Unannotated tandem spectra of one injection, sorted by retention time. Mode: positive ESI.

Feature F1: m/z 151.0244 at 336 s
strong (>30%): 105.070 151.024
medium (5-30%): 93.054 95.086 109.101 122.015

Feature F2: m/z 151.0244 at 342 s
strong (>30%): 95.086 109.065 123.081 151.024
medium (5-30%): 81.071 93.038 106.972 109.101 117.967

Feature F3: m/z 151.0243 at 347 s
strong (>30%): 151.024
medium (5-30%): 61.036 109.065 117.966 128.020 135.001

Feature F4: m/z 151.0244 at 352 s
strong (>30%): 95.086 109.065 109.101 140.983 151.024
medium (5-30%): 73.048 84.885 105.070 116.966 123.963

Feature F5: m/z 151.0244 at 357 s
strong (>30%): 95.086 123.081 128.020 151.024
medium (5-30%): 109.065 109.101 117.966 145.999 146.033

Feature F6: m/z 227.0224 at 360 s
strong (>30%): 90.977 227.018
medium (5-30%): 86.097 203.940 209.784

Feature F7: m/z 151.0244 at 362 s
strong (>30%): 73.048 95.086 109.065 109.102 128.020 151.025
medium (5-30%): 108.948 117.976

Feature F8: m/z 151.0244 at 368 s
strong (>30%): 109.066 128.020 151.025
medium (5-30%): 105.070 123.081 126.027 133.103

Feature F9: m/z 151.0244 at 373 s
strong (>30%): 95.086 105.071 123.080 151.024
medium (5-30%): 81.070 109.065 128.020 133.065

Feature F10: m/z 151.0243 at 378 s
strong (>30%): 95.086 109.065 117.966 151.025
medium (5-30%): 67.055 79.055 91.058 99.041 109.102 128.019

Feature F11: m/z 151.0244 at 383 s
strong (>30%): 81.070 151.024
medium (5-30%): 87.943 95.086 112.979 123.081 138.132

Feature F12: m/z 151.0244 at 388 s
strong (>30%): 81.070 95.086 109.065 151.024
medium (5-30%): 75.026 105.070

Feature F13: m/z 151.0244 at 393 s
strong (>30%): 109.065 128.019 151.024
medium (5-30%): 81.070 95.086 107.086

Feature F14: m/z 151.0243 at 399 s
strong (>30%): 109.065 123.081 128.019 151.025
medium (5-30%): 81.070 93.070 95.086

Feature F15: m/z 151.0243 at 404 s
strong (>30%): 95.086 109.065 151.024
medium (5-30%): 67.055 93.070 107.086 123.080

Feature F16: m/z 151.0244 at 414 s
strong (>30%): 93.070 100.025 109.066 151.024
medium (5-30%): 81.070

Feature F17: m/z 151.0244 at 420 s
strong (>30%): 93.070 105.070 109.065 151.024
medium (5-30%): 67.055 91.058 95.087 100.025 107.086 112.077

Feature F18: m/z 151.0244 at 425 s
strong (>30%): 93.070 95.086 109.065 151.024
medium (5-30%): 93.054 105.070 117.967 128.019

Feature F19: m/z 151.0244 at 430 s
strong (>30%): 81.070 93.070 95.086 109.065 123.081 128.019 151.024
medium (5-30%): 57.070 107.086 117.966

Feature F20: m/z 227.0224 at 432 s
strong (>30%): 90.977 227.019
medium (5-30%): 56.983 138.028

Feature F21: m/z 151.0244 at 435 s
strong (>30%): 95.086 151.024
medium (5-30%): 67.055 81.070 105.070 109.065 109.101 117.966 128.020

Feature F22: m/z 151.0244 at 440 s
strong (>30%): 109.065 128.020 151.025
medium (5-30%): 71.909 73.047 88.886 95.087 123.081

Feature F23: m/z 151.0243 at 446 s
strong (>30%): 95.086 117.966 151.024
medium (5-30%): 75.027 93.037 128.019

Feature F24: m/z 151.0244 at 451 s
strong (>30%): 109.065 128.020 151.025
medium (5-30%): 93.071 99.991 133.103 134.841 147.101

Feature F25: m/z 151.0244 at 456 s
strong (>30%): 151.024
medium (5-30%): 91.058 93.070 109.065 116.966 123.080 137.081

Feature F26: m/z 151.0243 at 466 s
strong (>30%): 67.055 81.071 95.086 123.080 151.025
medium (5-30%): 56.066 117.900 149.019

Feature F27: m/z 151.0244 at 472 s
strong (>30%): 81.071 109.065 151.024
medium (5-30%): 65.913 67.055 95.086 100.024 109.057 123.080 133.100

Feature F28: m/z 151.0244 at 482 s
strong (>30%): 109.065 123.081 128.020 151.025
medium (5-30%): 81.071 95.086 105.070 118.035 124.021

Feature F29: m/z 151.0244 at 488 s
strong (>30%): 95.086 109.065 151.024
medium (5-30%): 60.917 66.025 68.040 95.050 100.024 107.086

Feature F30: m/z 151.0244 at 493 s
strong (>30%): 81.070 100.024 109.065 128.019 133.102 151.025

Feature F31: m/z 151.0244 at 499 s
strong (>30%): 151.024
medium (5-30%): 76.880 87.953 95.086 109.066

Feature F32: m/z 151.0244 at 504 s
strong (>30%): 95.086 123.080 128.019 151.024
medium (5-30%): 93.070 109.065

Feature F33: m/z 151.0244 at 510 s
strong (>30%): 95.086 151.024
medium (5-30%): 67.055 81.070 86.075 109.065 109.102

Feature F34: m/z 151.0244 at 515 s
strong (>30%): 81.071 95.086 109.065 128.020 151.024
medium (5-30%): 66.914 73.034 86.070 93.071 108.854

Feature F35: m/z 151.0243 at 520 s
strong (>30%): 95.086 109.066 151.025
medium (5-30%): 55.062 81.071 123.081 128.020 146.030

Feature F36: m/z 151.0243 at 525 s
strong (>30%): 95.086 109.065 128.019 151.024

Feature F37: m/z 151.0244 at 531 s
strong (>30%): 81.070 128.019 151.025
medium (5-30%): 60.061 73.009 93.070

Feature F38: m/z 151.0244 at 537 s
strong (>30%): 95.086 105.071 109.066 123.081 151.024
medium (5-30%): 105.004

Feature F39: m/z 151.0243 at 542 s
strong (>30%): 95.086 123.081 151.025
medium (5-30%): 100.025 109.065 121.964

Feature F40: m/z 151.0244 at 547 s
strong (>30%): 81.070 109.065 123.081 128.020 151.025
medium (5-30%): 53.908 95.087 105.070

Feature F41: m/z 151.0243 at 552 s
strong (>30%): 95.085 109.065 151.025
medium (5-30%): 81.071 105.070 123.081 123.116

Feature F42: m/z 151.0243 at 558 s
strong (>30%): 81.070 95.086 109.065 128.019 151.024

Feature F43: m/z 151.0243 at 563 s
strong (>30%): 95.086 109.065 128.020 151.024
medium (5-30%): 81.071 109.101 123.081 123.116 125.944 146.970

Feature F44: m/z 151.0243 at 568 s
strong (>30%): 95.086 109.065 128.020 151.025
medium (5-30%): 62.053 81.070 133.101

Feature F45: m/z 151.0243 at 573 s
strong (>30%): 109.065 151.025
medium (5-30%): 54.900 81.071 93.055 107.086 128.019

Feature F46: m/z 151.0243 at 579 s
strong (>30%): 95.086 109.065 128.019 140.938 151.024
medium (5-30%): 77.024 123.080

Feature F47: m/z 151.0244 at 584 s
strong (>30%): 95.086 100.025 109.065 109.102 128.019 151.024
medium (5-30%): 55.003 81.071 105.070 124.002

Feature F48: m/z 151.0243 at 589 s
strong (>30%): 128.019 151.024
medium (5-30%): 65.897 81.071 95.086 109.066 109.102

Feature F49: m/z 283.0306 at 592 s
strong (>30%): 268.978
medium (5-30%): 224.232 266.999
weak (<5%): 110.564

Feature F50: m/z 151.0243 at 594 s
strong (>30%): 62.885 67.055 81.071 82.015 95.086 100.024 109.065 109.101 128.019 151.024

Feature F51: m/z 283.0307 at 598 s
strong (>30%): 268.978
medium (5-30%): 266.999
weak (<5%): 224.215 263.384

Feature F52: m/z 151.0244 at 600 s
strong (>30%): 67.055 81.071 93.070 95.086 109.065 123.081 128.019 146.030 151.025
medium (5-30%): 50.941

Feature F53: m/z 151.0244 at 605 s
strong (>30%): 95.086 151.024
medium (5-30%): 72.070 81.071 109.065 128.019 141.161

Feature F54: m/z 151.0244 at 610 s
strong (>30%): 81.071 95.086 100.024 128.019 151.023
medium (5-30%): 109.065

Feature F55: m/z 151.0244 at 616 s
strong (>30%): 95.086 128.019 151.024
medium (5-30%): 71.003

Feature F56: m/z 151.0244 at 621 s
strong (>30%): 67.055 81.071 95.086 109.065 128.020 151.025
medium (5-30%): 61.942 62.064

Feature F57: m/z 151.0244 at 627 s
strong (>30%): 67.055 80.970 95.086 100.024 109.065 109.102 128.019 151.025
medium (5-30%): 114.095

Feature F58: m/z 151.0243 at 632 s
strong (>30%): 69.071 81.071 95.086 105.070 109.065 109.101 123.081 128.019 134.877 151.024

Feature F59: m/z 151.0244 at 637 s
strong (>30%): 81.071 95.086 105.071 123.081 128.020 151.025
medium (5-30%): 58.909 67.055 101.915

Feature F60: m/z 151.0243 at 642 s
strong (>30%): 77.020 86.994 95.086 109.065 109.102 123.081 128.020 151.025
medium (5-30%): 81.071 91.039

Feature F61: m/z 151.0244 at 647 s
strong (>30%): 81.070 95.086 109.065 109.101 128.019 146.030 151.024
medium (5-30%): 68.987 100.025

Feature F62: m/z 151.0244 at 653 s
strong (>30%): 93.055 95.086 105.070 107.085 109.065 128.019 133.101 151.024
medium (5-30%): 66.892

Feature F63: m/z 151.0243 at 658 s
strong (>30%): 67.055 95.086 100.025 105.070 109.065 128.020 151.025
medium (5-30%): 146.028

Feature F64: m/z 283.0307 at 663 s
strong (>30%): 268.978
medium (5-30%): 219.904 266.997

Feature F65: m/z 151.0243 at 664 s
strong (>30%): 67.054 81.070 95.086 105.070 107.086 109.064 128.019 136.080 146.030 151.024

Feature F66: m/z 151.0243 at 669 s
strong (>30%): 67.055 81.070 95.086 105.069 123.081 128.018 151.024
medium (5-30%): 109.065 131.088 143.117

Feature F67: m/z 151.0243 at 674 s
strong (>30%): 51.006 67.055 86.011 95.086 107.085 109.065 109.102 128.019 146.031 151.024

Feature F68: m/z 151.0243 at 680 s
strong (>30%): 81.035 81.071 95.086 109.065 118.035 123.080 128.019 133.101 146.029 151.024

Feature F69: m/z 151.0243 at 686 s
strong (>30%): 95.086 151.024
medium (5-30%): 67.055 81.071 109.065 109.101 146.030

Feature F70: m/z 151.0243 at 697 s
strong (>30%): 67.055 81.070 95.086 100.024 105.070 109.065 123.081 128.020 151.024

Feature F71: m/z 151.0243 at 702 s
strong (>30%): 78.960 81.070 95.086 100.025 109.101 128.019 151.024

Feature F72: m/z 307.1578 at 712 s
strong (>30%): 197.012 213.008 214.986 229.002
medium (5-30%): 198.991 225.042 239.058 241.036 247.012 257.033

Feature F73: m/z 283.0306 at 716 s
strong (>30%): 268.978
medium (5-30%): 150.063 230.080 266.998

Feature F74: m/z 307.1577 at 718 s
strong (>30%): 213.007 214.986 229.002
medium (5-30%): 197.012 198.992 232.997 239.060 241.039 247.012 257.033

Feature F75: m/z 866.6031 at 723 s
strong (>30%): 74.097 216.864
medium (5-30%): 303.325
weak (<5%): 485.425 636.715

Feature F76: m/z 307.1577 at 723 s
strong (>30%): 197.012 213.007 214.986 229.001
medium (5-30%): 198.990 225.043 232.996 241.039 247.011 257.033

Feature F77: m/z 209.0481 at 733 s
strong (>30%): 152.832 166.077 203.938 209.047

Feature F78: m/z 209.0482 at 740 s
strong (>30%): 209.048
medium (5-30%): 61.991 114.947 165.846

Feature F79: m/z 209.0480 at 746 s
strong (>30%): 197.096 206.928 209.047

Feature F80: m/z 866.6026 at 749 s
strong (>30%): 74.097
medium (5-30%): 140.068 303.334
weak (<5%): 60.987 105.901 155.940 359.862 396.163 605.298 833.762

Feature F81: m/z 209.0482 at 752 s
strong (>30%): 54.902 86.931 98.033 149.872 207.033 209.048

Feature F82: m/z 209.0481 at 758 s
strong (>30%): 50.958 144.049 209.048
medium (5-30%): 76.081 138.102 146.832

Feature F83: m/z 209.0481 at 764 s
strong (>30%): 148.843 209.048

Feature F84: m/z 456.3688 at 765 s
strong (>30%): 171.014 197.067
medium (5-30%): 55.059 153.003 155.019 386.419

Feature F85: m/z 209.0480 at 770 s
strong (>30%): 95.033 203.938 209.048

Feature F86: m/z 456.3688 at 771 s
strong (>30%): 171.014 197.066
medium (5-30%): 153.004 155.019 179.055
weak (<5%): 154.106

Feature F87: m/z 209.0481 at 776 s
strong (>30%): 185.773 209.048

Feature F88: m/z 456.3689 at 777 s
strong (>30%): 171.014 197.066
medium (5-30%): 60.057 153.003 155.019 188.028 433.354

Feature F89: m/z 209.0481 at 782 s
strong (>30%): 60.995 209.049

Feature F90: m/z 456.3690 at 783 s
strong (>30%): 171.014
medium (5-30%): 153.003 155.019 197.066 219.918 260.218 303.326

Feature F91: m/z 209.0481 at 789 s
strong (>30%): 72.813 100.245 102.237 209.049

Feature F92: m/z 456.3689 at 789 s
strong (>30%): 171.014 197.065
medium (5-30%): 50.984 55.972 153.004 155.019 179.995 210.892 217.216 303.325

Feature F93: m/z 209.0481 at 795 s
strong (>30%): 62.027 166.919 207.034 209.048
medium (5-30%): 67.915

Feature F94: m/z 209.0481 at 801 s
strong (>30%): 203.939 209.049
medium (5-30%): 55.916 99.054

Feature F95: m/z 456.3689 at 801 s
strong (>30%): 171.014 197.066
medium (5-30%): 153.004 155.019 219.951 267.080 283.092 353.419

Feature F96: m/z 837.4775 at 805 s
strong (>30%): 583.251 837.478
medium (5-30%): 157.834 270.986 299.198 303.321 314.279 329.028 551.912 581.237

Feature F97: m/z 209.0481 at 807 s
strong (>30%): 173.127 209.048

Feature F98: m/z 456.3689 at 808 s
strong (>30%): 171.014 197.066
medium (5-30%): 66.899 132.826 153.003 155.019 162.157 203.947 416.992

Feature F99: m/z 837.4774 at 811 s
strong (>30%): 581.238 583.254 837.478
medium (5-30%): 270.986 299.196 313.274 329.027

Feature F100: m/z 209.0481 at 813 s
strong (>30%): 63.942 209.048

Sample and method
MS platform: Q Exactive HF
Run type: blank
Method: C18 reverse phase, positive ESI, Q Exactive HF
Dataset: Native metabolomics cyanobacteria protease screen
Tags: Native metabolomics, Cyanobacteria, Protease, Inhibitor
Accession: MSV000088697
